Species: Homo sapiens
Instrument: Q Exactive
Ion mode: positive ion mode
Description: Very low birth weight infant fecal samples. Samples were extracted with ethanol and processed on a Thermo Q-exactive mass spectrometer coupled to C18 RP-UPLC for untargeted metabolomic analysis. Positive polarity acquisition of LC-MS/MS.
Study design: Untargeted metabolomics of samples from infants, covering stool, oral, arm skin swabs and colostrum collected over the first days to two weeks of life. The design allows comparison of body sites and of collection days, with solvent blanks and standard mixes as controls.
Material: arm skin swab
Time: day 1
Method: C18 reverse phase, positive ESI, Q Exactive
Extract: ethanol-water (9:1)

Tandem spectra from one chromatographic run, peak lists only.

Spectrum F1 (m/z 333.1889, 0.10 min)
mz_values <- c(333.1888, 150.0634, 149.0600, 105.0335, 97.8909, 65.0569, 56.9905)
intensity_values <- c(64, 13, 100, 9, 2, 2, 2)

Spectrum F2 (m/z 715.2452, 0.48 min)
mz_values <- c(460.9403, 414.1445, 413.1425, 251.0889)
intensity_values <- c(3, 21, 100, 10)

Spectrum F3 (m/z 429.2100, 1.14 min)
mz_values <- c(429.2098, 140.0684, 137.0598, 103.9379, 59.0497)
intensity_values <- c(100, 44, 10, 4, 6)

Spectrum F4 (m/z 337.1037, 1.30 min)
mz_values <- c(337.1015, 212.2093, 184.1703, 162.2020, 139.0396, 127.0756, 111.0807, 87.9799, 87.0443)
intensity_values <- c(100, 5, 7, 4, 7, 9, 6, 4, 7)

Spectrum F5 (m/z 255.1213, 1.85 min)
mz_values <- c(255.1204, 237.1128, 219.1028, 209.1177, 195.1032, 168.1020, 153.0911, 150.0912, 149.0963, 135.0806, 125.0598, 111.0806, 109.0649, 107.0857, 99.0442, 97.0649, 95.0857, 81.0701)
intensity_values <- c(100, 7, 5, 5, 5, 6, 5, 7, 5, 5, 5, 8, 6, 5, 6, 5, 5, 4)

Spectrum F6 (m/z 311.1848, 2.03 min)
mz_values <- c(311.1830, 173.1176, 165.1277, 165.0911, 155.1068, 149.0965, 127.1119, 125.0962, 125.0599, 123.0805, 109.1014, 109.0649, 107.0856, 99.0806, 99.0442, 93.0700, 83.0494, 71.0495)
intensity_values <- c(100, 37, 22, 27, 30, 19, 20, 30, 19, 35, 27, 28, 28, 19, 33, 24, 22, 25)

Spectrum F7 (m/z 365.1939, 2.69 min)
mz_values <- c(365.1935, 347.1841, 249.1468, 149.0600, 135.0807, 125.0963, 123.0807, 121.1013, 121.0286, 119.0856, 109.1013, 109.0649, 107.0857, 105.0336, 99.0441, 95.0857, 93.0700, 81.0702)
intensity_values <- c(100, 6, 6, 12, 5, 8, 6, 5, 6, 5, 8, 5, 7, 6, 5, 8, 7, 7)

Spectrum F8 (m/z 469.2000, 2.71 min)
mz_values <- c(469.1990, 185.0812, 183.1024, 165.0913, 153.0912, 149.0963, 140.0685, 127.0753, 125.0964, 123.0807, 111.0805, 109.1014, 109.0652, 107.0857, 105.0337, 99.0442, 95.0858, 93.0699)
intensity_values <- c(60, 100, 63, 61, 59, 52, 99, 72, 75, 64, 49, 60, 59, 69, 95, 87, 83, 58)

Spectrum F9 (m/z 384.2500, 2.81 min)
mz_values <- c(349.2015, 331.1903, 275.2003, 183.1017, 163.1119, 149.0964, 125.0962, 123.0805, 121.1013, 119.0857, 109.1013, 107.0856, 99.0441, 97.1013, 95.0856, 93.0700, 81.0701, 67.0546)
intensity_values <- c(53, 51, 51, 67, 47, 54, 88, 69, 48, 46, 55, 70, 100, 48, 87, 62, 85, 54)

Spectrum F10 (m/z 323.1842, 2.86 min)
mz_values <- c(323.1826, 305.1737, 287.1636, 281.1169, 259.1694, 221.1175, 197.0123, 153.0911, 135.0806, 125.0964, 123.0806, 109.0650, 107.0856, 99.0442, 97.0649, 95.0857, 93.0700, 81.0701)
intensity_values <- c(100, 28, 17, 12, 16, 12, 18, 12, 18, 13, 18, 14, 15, 16, 12, 20, 14, 15)

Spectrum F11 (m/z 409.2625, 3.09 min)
mz_values <- c(409.2570, 229.0749, 223.1328, 163.0757, 137.0965, 133.1013, 125.0963, 123.0807, 121.1013, 111.0806, 109.1014, 109.0650, 107.0856, 99.0442, 97.0650, 95.0857, 85.0650, 81.0701)
intensity_values <- c(100, 16, 7, 7, 7, 7, 14, 9, 7, 7, 8, 11, 11, 15, 10, 11, 11, 7)

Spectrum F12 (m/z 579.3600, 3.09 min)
mz_values <- c(579.3560, 383.1123, 245.1375, 227.1280, 201.1275, 189.1125, 183.1173, 131.0859, 125.0962, 109.1016, 109.0649, 107.0857, 97.0650, 95.0857, 95.0493, 93.0698, 83.0494, 81.0701)
intensity_values <- c(100, 16, 16, 20, 30, 17, 15, 16, 31, 15, 15, 16, 18, 15, 14, 18, 27, 17)

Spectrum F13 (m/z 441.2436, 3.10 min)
mz_values <- c(441.2464, 155.1070, 153.0913, 149.0965, 133.1015, 127.1119, 125.0963, 123.0807, 121.1013, 109.1015, 109.0649, 107.0857, 99.0442, 95.0857, 95.0492, 93.0700, 81.0701, 71.0495)
intensity_values <- c(100, 7, 8, 9, 8, 7, 15, 10, 8, 8, 10, 12, 12, 13, 9, 11, 9, 8)

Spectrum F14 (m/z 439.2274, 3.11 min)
mz_values <- c(439.2302, 227.1279, 213.1121, 209.1155, 195.1004, 163.1118, 149.0966, 135.1170, 125.0963, 111.0807, 109.0650, 107.0856, 101.0599, 99.0441, 95.0857, 93.0700, 83.0858, 81.0702)
intensity_values <- c(100, 16, 9, 15, 9, 11, 10, 10, 11, 10, 9, 11, 13, 8, 12, 9, 13, 9)

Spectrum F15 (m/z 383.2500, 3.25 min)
mz_values <- c(291.1956, 193.1224, 149.0966, 135.0806, 133.1013, 125.0963, 123.0806, 121.1013, 119.0856, 111.0807, 109.1014, 109.0650, 107.0857, 99.0806, 99.0442, 95.0856, 93.0700, 81.0701)
intensity_values <- c(58, 58, 53, 50, 58, 88, 65, 47, 48, 47, 71, 48, 73, 51, 58, 100, 71, 68)

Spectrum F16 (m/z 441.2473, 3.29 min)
mz_values <- c(441.2436, 253.1428, 227.1275, 151.1120, 149.0601, 133.1014, 125.0963, 123.0806, 109.1013, 109.0649, 107.0856, 99.0441, 97.1014, 95.0857, 95.0492, 93.0700, 83.0494, 81.0702)
intensity_values <- c(93, 45, 48, 64, 74, 97, 100, 43, 78, 47, 86, 69, 63, 57, 39, 51, 42, 60)

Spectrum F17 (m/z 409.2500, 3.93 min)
mz_values <- c(409.2556, 269.1363, 257.0445, 195.1224, 169.0472, 156.0394, 133.1012, 125.0963, 123.0806, 121.1013, 109.1013, 107.0855, 99.0806, 95.0857, 93.0700, 89.0599, 81.0700, 71.0858)
intensity_values <- c(100, 13, 13, 14, 20, 28, 14, 17, 12, 11, 18, 16, 18, 18, 14, 27, 18, 14)
